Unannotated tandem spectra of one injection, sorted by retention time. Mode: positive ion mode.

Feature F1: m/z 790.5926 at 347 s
	99.0810 , 210
	117.0922 , 165
	169.0126 , 225
	175.1359 , 255
	176.1408 , 165
	197.9847 , 225
	298.2072 , 143
	309.2396 , 203
	399.3174 , 135
	493.1753 , 203
	601.0153 , 173
	764.9653 , 195
	779.8524 , 248
	790.5971 , 999

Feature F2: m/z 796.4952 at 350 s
	143.9571 , 371
	211.1510 , 484
	233.1751 , 419
	342.0565 , 387
	375.0204 , 419
	458.2031 , 387
	548.9395 , 371
	625.9988 , 484
	642.3668 , 644
	697.0106 , 387
	755.0569 , 484
	792.5919 , 999
	793.5988 , 564
	793.7210 , 467

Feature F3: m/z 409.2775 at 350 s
	117.0844 , 666
	125.0272 , 999
	158.1271 , 799
	199.1693 , 666
	222.0331 , 866
	224.0599 , 833
	231.2046 , 999
	235.1166 , 666
	241.0904 , 866
	272.2144 , 633
	358.9429 , 966
	374.1556 , 600

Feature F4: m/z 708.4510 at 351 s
	80.9476 , 71
	87.0524 , 180
	213.1207 , 92
	243.1048 , 78
	345.1757 , 95
	561.2006 , 81
	603.3723 , 99
	604.3974 , 92
	629.2197 , 95
	661.4524 , 78
	669.9817 , 71
	685.5139 , 85
	706.6698 , 74
	708.4594 , 999

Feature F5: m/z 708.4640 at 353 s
	79.0543 , 609
	155.1082 , 658
	204.9500 , 950
	263.1142 , 609
	282.1218 , 609
	407.2724 , 536
	452.8841 , 512
	461.2514 , 999
	499.3186 , 560
	633.3627 , 609
	661.5483 , 804
	687.0853 , 609
	706.3414 , 536
	706.9251 , 536

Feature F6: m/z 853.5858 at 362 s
	157.0971 , 44
	397.0189 , 52
	466.6844 , 72
	505.3286 , 52
	601.0381 , 62
	641.2916 , 66
	660.7929 , 44
	704.8961 , 50
	733.8300 , 62
	769.7639 , 62
	772.9283 , 44
	804.9746 , 62
	829.0582 , 44
	853.5925 , 999

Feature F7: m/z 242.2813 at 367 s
	83.0901 , 69
	85.1002 , 138
	95.0123 , 77
	181.1873 , 77
	198.1123 , 107
	205.1975 , 56
	209.0643 , 100
	242.2835 , 999

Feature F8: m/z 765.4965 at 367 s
	181.9502 , 57
	317.6678 , 144
	423.1266 , 74
	488.9747 , 65
	544.0407 , 59
	620.9393 , 62
	622.0299 , 65
	662.4946 , 74
	672.9210 , 85
	702.9908 , 91
	719.4916 , 82
	720.4846 , 74
	721.4884 , 91
	765.5042 , 999

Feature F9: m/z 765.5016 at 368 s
	115.0716 , 71
	142.9503 , 53
	213.1109 , 53
	354.1154 , 63
	369.2943 , 50
	509.1580 , 58
	608.1046 , 71
	617.8964 , 74
	649.3956 , 53
	661.4894 , 87
	662.4400 , 53
	761.5386 , 79
	763.5460 , 84
	765.4998 , 999

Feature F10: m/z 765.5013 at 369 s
	161.1130 , 76
	209.1371 , 64
	215.1842 , 62
	257.1654 , 62
	274.1167 , 57
	285.0204 , 54
	469.7773 , 74
	560.8118 , 64
	647.1309 , 57
	661.4243 , 59
	702.1470 , 64
	720.4860 , 74
	723.5050 , 66
	765.4977 , 999

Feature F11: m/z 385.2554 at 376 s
	90.9749 , 87
	178.8563 , 87
	179.0832 , 65
	197.0555 , 90
	206.1048 , 44
	282.8500 , 57
	305.0938 , 63
	321.1079 , 63
	355.2125 , 63
	364.9973 , 76
	383.2112 , 60
	383.2732 , 98
	385.2553 , 999

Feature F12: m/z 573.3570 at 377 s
	175.0951 , 75
	238.0946 , 72
	241.9538 , 98
	311.0133 , 81
	311.1826 , 78
	320.2165 , 75
	327.1793 , 72
	425.2278 , 72
	485.3004 , 75
	527.3544 , 137
	527.3898 , 98
	532.0255 , 111
	570.4233 , 215
	573.3618 , 999

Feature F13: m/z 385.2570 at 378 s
	133.0626 , 68
	136.0393 , 68
	225.0412 , 45
	243.0897 , 73
	245.2278 , 56
	265.0228 , 62
	267.1197 , 73
	337.2053 , 76
	338.3453 , 84
	368.3810 , 48
	383.1329 , 65
	383.3294 , 48
	383.4503 , 56
	385.2574 , 999

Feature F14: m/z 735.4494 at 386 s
	168.0773 , 47
	394.3033 , 38
	409.9523 , 76
	473.2752 , 36
	570.3589 , 58
	631.4038 , 42
	647.4272 , 42
	650.1428 , 40
	687.0658 , 53
	689.4435 , 85
	691.4288 , 40
	732.4286 , 44
	732.5301 , 36
	735.4517 , 999

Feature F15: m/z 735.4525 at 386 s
	87.0393 , 74
	145.0232 , 72
	208.0995 , 79
	252.2091 , 105
	323.2198 , 86
	345.2427 , 72
	349.0137 , 60
	387.2421 , 57
	592.5591 , 76
	620.3383 , 69
	649.4177 , 60
	689.4493 , 291
	731.5220 , 60
	735.4498 , 999

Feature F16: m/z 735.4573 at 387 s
	117.0937 , 65
	183.0674 , 56
	187.0414 , 51
	193.9750 , 54
	257.1311 , 71
	292.7968 , 60
	481.3162 , 74
	505.1388 , 67
	586.7874 , 56
	631.3749 , 67
	658.5446 , 56
	689.4492 , 205
	690.4619 , 105
	735.4509 , 999

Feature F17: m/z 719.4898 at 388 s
	87.0420 , 91
	205.1120 , 124
	273.1643 , 68
	301.0095 , 91
	313.1108 , 88
	357.1468 , 62
	362.3528 , 94
	423.2725 , 59
	712.8391 , 74
	715.5178 , 50
	719.4825 , 999

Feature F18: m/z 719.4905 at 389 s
	124.0804 , 48
	139.1074 , 41
	306.3253 , 46
	347.2488 , 35
	355.2585 , 35
	377.0387 , 35
	436.8899 , 32
	445.7120 , 39
	540.2665 , 37
	552.0411 , 51
	587.9708 , 32
	715.5481 , 86
	717.4034 , 34
	719.4961 , 999

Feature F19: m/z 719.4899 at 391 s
	123.0592 , 107
	133.1042 , 69
	176.1348 , 69
	177.1025 , 69
	223.0947 , 135
	233.0336 , 76
	353.2935 , 69
	375.2501 , 97
	376.9792 , 100
	486.9818 , 118
	523.0377 , 114
	612.0278 , 76
	616.2289 , 90
	719.4897 , 999

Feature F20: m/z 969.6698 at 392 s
	136.9274 , 86
	148.1080 , 51
	184.0710 , 49
	203.0923 , 61
	229.9080 , 51
	598.4778 , 53
	604.4426 , 49
	638.6613 , 92
	795.5712 , 55
	849.2533 , 65
	862.0438 , 47
	870.3213 , 47
	966.7347 , 69
	969.6653 , 999

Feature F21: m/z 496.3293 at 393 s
	85.1006 , 90
	145.0911 , 93
	155.0968 , 85
	157.1016 , 90
	175.1306 , 68
	256.0212 , 59
	269.1577 , 56
	279.1489 , 62
	327.1646 , 93
	329.0334 , 62
	446.0955 , 59
	493.8197 , 82
	494.5765 , 62
	496.3312 , 999

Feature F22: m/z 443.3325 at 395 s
	149.1310 , 80
	175.0247 , 48
	198.1337 , 51
	222.8882 , 51
	229.0086 , 78
	261.2367 , 38
	291.7971 , 57
	343.3315 , 38
	358.8113 , 57
	399.2267 , 40
	409.1210 , 53
	440.9933 , 57
	441.2267 , 40
	443.3354 , 999

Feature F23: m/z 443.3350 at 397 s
	80.9477 , 35
	117.0910 , 61
	176.1381 , 50
	197.9951 , 85
	200.1275 , 68
	227.0751 , 55
	254.8221 , 44
	263.1051 , 70
	329.2407 , 89
	345.0818 , 44
	391.8139 , 72
	443.3374 , 999

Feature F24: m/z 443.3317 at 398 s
	81.0316 , 70
	98.0649 , 64
	119.0858 , 68
	135.0982 , 53
	251.1853 , 30
	288.9850 , 47
	326.2314 , 59
	387.2578 , 34
	403.0218 , 45
	417.8048 , 36
	437.7554 , 45
	441.3414 , 76
	443.3333 , 999

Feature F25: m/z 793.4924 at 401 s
	86.0955 , 56
	87.0453 , 87
	184.0747 , 44
	254.1381 , 58
	325.0010 , 72
	339.2880 , 46
	689.4344 , 67
	747.1573 , 48
	747.4852 , 70
	748.4908 , 66
	789.5352 , 91
	790.5457 , 66
	790.9065 , 46
	793.4953 , 999

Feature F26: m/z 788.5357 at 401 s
	87.0415 , 541
	203.1281 , 274
	306.8697 , 146
	366.9341 , 172
	382.2799 , 140
	396.2455 , 159
	422.0920 , 191
	437.3141 , 146
	580.9218 , 146
	689.4333 , 223
	690.4279 , 197
	747.4907 , 331
	786.9575 , 229
	788.5421 , 999

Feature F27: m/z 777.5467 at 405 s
	133.0935 , 999
	141.8766 , 571
	174.9829 , 619
	229.1333 , 476
	300.6806 , 571
	317.1833 , 428
	429.1234 , 500
	502.8788 , 405
	569.4412 , 500
	588.3731 , 428
	601.5253 , 714
	756.0007 , 452
	773.9186 , 500
	775.3426 , 571

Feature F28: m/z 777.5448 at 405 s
	145.0785 , 79
	147.0820 , 86
	519.2527 , 60
	581.3140 , 86
	589.3785 , 63
	634.9821 , 76
	671.2012 , 63
	736.8535 , 79
	755.0411 , 89
	760.4957 , 63
	760.9944 , 67
	774.5764 , 82
	775.0750 , 79
	777.5414 , 999

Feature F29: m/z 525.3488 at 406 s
	85.1032 , 98
	87.0426 , 68
	133.0855 , 68
	145.0643 , 74
	178.1342 , 86
	269.1357 , 128
	291.2179 , 92
	327.2003 , 71
	443.1254 , 74
	464.1929 , 92
	466.1741 , 83
	509.4047 , 164
	523.5923 , 128
	525.3506 , 999

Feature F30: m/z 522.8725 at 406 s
	117.0904 , 999
	187.0290 , 777
	204.9217 , 733
	233.1782 , 666
	244.1052 , 555
	257.2352 , 511
	309.1922 , 555
	316.7919 , 533
	327.1972 , 577
	345.2077 , 511
	349.2571 , 755
	356.0720 , 577
	357.2772 , 533
	485.0250 , 599

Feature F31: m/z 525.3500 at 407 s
	122.9817 , 73
	178.1169 , 112
	186.1170 , 109
	186.1438 , 112
	233.1725 , 79
	268.8172 , 88
	300.2939 , 73
	327.2042 , 203
	413.2208 , 73
	509.3394 , 112
	509.3997 , 136
	509.4650 , 91
	510.4022 , 94
	525.3532 , 999

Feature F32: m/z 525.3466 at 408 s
	98.1081 , 58
	165.0484 , 60
	186.1145 , 75
	187.1266 , 70
	242.2894 , 124
	278.8105 , 54
	327.1945 , 56
	342.1839 , 52
	355.2592 , 64
	421.3643 , 58
	509.3900 , 151
	510.4066 , 72
	523.1536 , 58
	525.3525 , 999

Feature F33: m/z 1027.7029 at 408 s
	135.1190 , 70
	151.0074 , 62
	195.0074 , 50
	449.3824 , 67
	506.2838 , 50
	519.2661 , 46
	693.5562 , 67
	839.1569 , 89
	849.1053 , 67
	915.3615 , 58
	986.9396 , 50
	1010.1565 , 67
	1023.7530 , 43
	1027.7083 , 999

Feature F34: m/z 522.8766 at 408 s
	81.0300 , 897
	117.0912 , 819
	133.0843 , 589
	176.1170 , 615
	176.1411 , 717
	279.2294 , 717
	299.0449 , 717
	309.1649 , 538
	331.8617 , 640
	352.1945 , 563
	412.7776 , 563
	437.0141 , 794
	509.4088 , 794
	520.5233 , 999

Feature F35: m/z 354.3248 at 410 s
	85.0455 , 200
	95.0158 , 480
	109.0971 , 246
	118.0724 , 200
	131.0749 , 160
	131.0920 , 206
	147.0843 , 146
	165.0890 , 160
	227.1378 , 206
	275.0178 , 146
	313.2931 , 300
	314.2838 , 206
	331.3058 , 999
	335.3170 , 146

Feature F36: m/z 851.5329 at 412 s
	212.1981 , 68
	255.1477 , 52
	411.0700 , 85
	457.1452 , 52
	538.1995 , 68
	738.5751 , 54
	784.0168 , 54
	805.5289 , 111
	807.9960 , 52
	845.5347 , 54
	847.2391 , 57
	847.5834 , 83
	849.2645 , 68
	851.5300 , 999

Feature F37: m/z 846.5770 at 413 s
	87.0437 , 912
	195.0070 , 217
	204.1169 , 217
	213.1125 , 209
	246.8675 , 339
	299.2604 , 217
	305.2838 , 235
	332.8673 , 287
	506.3498 , 330
	599.8898 , 243
	655.4841 , 217
	805.5268 , 460
	807.0602 , 235
	846.5808 , 999

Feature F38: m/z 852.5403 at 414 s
	142.9407 , 135
	308.2919 , 178
	437.2035 , 153
	485.2757 , 172
	519.2685 , 165
	577.3458 , 312
	674.4563 , 184
	705.4421 , 227
	748.5249 , 202
	761.5334 , 165
	763.4815 , 251
	805.5278 , 343
	806.5264 , 202
	852.5385 , 999

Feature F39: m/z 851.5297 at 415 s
	173.0950 , 39
	194.1330 , 37
	199.1445 , 41
	282.9006 , 36
	295.0886 , 31
	330.6868 , 45
	379.1810 , 50
	478.6538 , 42
	768.1119 , 45
	769.3741 , 50
	819.9811 , 41
	847.5791 , 41
	848.5796 , 34
	851.5293 , 999

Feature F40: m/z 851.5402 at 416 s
	87.0456 , 95
	195.0972 , 56
	253.0641 , 69
	299.2562 , 62
	300.2600 , 92
	379.2448 , 51
	509.0089 , 56
	549.2223 , 67
	788.7758 , 103
	805.5159 , 126
	839.2412 , 98
	847.5784 , 123
	849.6301 , 69
	851.5343 , 999

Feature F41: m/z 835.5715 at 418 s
	87.0427 , 59
	150.1031 , 110
	379.1340 , 56
	561.7728 , 68
	649.6109 , 56
	653.0182 , 51
	749.3583 , 48
	793.4842 , 51
	800.0292 , 95
	832.5087 , 48
	832.6323 , 48
	835.5729 , 999

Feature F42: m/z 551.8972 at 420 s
	97.0679 , 190
	107.0704 , 295
	117.0901 , 999
	157.1041 , 295
	175.0801 , 219
	176.0595 , 219
	215.1459 , 181
	302.2137 , 276
	388.2484 , 276
	487.3288 , 247
	527.9059 , 247
	543.8967 , 247
	548.8445 , 238
	549.0101 , 238

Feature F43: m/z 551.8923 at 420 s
	117.0909 , 999
	185.9456 , 287
	186.1257 , 931
	188.0995 , 329
	199.1447 , 356
	215.1454 , 684
	242.2837 , 684
	244.1688 , 452
	247.2096 , 301
	445.2103 , 287
	532.2730 , 329
	543.1329 , 287
	544.3798 , 410
	549.3465 , 520

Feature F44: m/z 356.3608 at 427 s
	77.0087 , 75
	99.0625 , 82
	107.0766 , 85
	113.0797 , 78
	135.1157 , 99
	147.0805 , 118
	149.1353 , 80
	310.3113 , 153
	313.2904 , 233
	314.2893 , 101
	331.3040 , 245
	338.3430 , 999
	339.3467 , 94
	354.3115 , 191

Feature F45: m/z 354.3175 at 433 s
	75.0274 , 286
	95.0176 , 272
	95.0879 , 101
	96.0132 , 98
	112.0647 , 121
	113.0674 , 108
	147.0784 , 141
	295.2798 , 94
	313.2938 , 198
	331.3059 , 999
	332.3050 , 252
	338.3439 , 212
	348.7131 , 114
	349.3239 , 114

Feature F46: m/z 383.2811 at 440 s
	109.0655 , 51
	128.1051 , 34
	145.0874 , 45
	209.1976 , 55
	292.8044 , 55
	299.3085 , 45
	381.3221 , 41
	383.2779 , 999

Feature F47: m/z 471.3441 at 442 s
	87.0976 , 472
	142.0298 , 805
	177.0886 , 527
	185.9499 , 638
	209.8883 , 500
	219.9523 , 472
	251.0464 , 999
	262.0387 , 527
	432.2764 , 472
	452.3428 , 444
	469.3528 , 500
	469.4218 , 610

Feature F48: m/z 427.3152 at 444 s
	184.8857 , 694
	189.0191 , 472
	324.3190 , 694
	337.3173 , 999
	341.0060 , 500
	385.1917 , 500
	425.4844 , 444

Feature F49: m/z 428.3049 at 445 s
	187.1515 , 138
	269.1012 , 127
	311.2745 , 232
	369.1792 , 94
	385.9044 , 193
	386.9789 , 138
	391.7997 , 105
	393.2990 , 144
	420.2228 , 105
	425.1639 , 99
	426.2056 , 99
	428.3101 , 999

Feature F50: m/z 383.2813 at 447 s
	77.0053 , 851
	121.0959 , 851
	205.1920 , 703
	324.3078 , 592
	350.3559 , 629
	370.9178 , 999
	381.2946 , 703
	381.3319 , 999

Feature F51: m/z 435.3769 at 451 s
	98.9833 , 999
	99.9860 , 50
	116.9954 , 187
	172.9845 , 38
	298.1035 , 36
	374.8075 , 38
	377.2251 , 38
	381.1689 , 48
	433.2216 , 34
	433.2935 , 82
	433.3283 , 36

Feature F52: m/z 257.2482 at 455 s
	84.0896 , 72
	85.1016 , 198
	89.0615 , 92
	103.0738 , 118
	125.0976 , 48
	131.1110 , 67
	153.1296 , 90
	173.1511 , 118
	205.8765 , 51
	208.8897 , 48
	219.2253 , 60
	250.8902 , 58
	252.0060 , 131
	257.2490 , 999

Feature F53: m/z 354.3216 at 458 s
	75.0269 , 181
	77.0047 , 122
	93.0346 , 155
	95.0142 , 158
	99.0603 , 128
	113.9694 , 125
	117.0716 , 161
	131.0879 , 220
	145.1088 , 122
	149.1008 , 171
	313.2912 , 470
	321.8335 , 128
	331.3030 , 999
	332.3063 , 339

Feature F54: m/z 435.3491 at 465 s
	98.9829 , 999
	115.0726 , 56
	116.9920 , 147
	119.0803 , 112
	213.0065 , 94
	214.9845 , 82
	229.0025 , 71
	267.1798 , 56
	283.1713 , 62
	310.1538 , 73
	351.3051 , 50
	427.2935 , 56
	433.3092 , 162
	433.3618 , 135

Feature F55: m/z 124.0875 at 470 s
	121.0770 , 76
	124.0855 , 999

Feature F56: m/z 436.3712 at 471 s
	98.9833 , 999
	116.9962 , 187
	135.0798 , 32
	187.1534 , 73
	227.2028 , 37
	297.2409 , 35
	383.1847 , 31

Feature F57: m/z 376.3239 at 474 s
	195.1262 , 98
	280.1369 , 58
	299.2103 , 55
	301.2639 , 72
	359.3119 , 49
	374.3173 , 58
	376.3253 , 999

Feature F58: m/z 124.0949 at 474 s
	123.0638 , 85
	123.0785 , 88
	123.1205 , 105
	124.0363 , 108
	124.0846 , 999

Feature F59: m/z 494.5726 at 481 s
	115.0752 , 86
	175.0634 , 63
	181.9540 , 61
	183.2062 , 56
	184.0683 , 51
	229.0723 , 43
	310.1460 , 63
	312.0852 , 46
	320.0106 , 43
	328.1806 , 43
	411.0900 , 46
	487.7550 , 40
	492.5405 , 114
	494.5676 , 999

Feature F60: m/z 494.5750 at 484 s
	89.0610 , 97
	98.9866 , 108
	133.0877 , 59
	156.0636 , 52
	179.1786 , 42
	199.0686 , 47
	208.9189 , 78
	242.2828 , 47
	324.9033 , 42
	328.2092 , 57
	391.1938 , 49
	409.5050 , 40
	477.3932 , 54
	494.5688 , 999

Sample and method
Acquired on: maXis
Study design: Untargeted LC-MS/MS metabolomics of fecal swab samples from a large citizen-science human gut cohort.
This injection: run type: blank
Project: AmericanGut3K dataset
Tags: Fecal
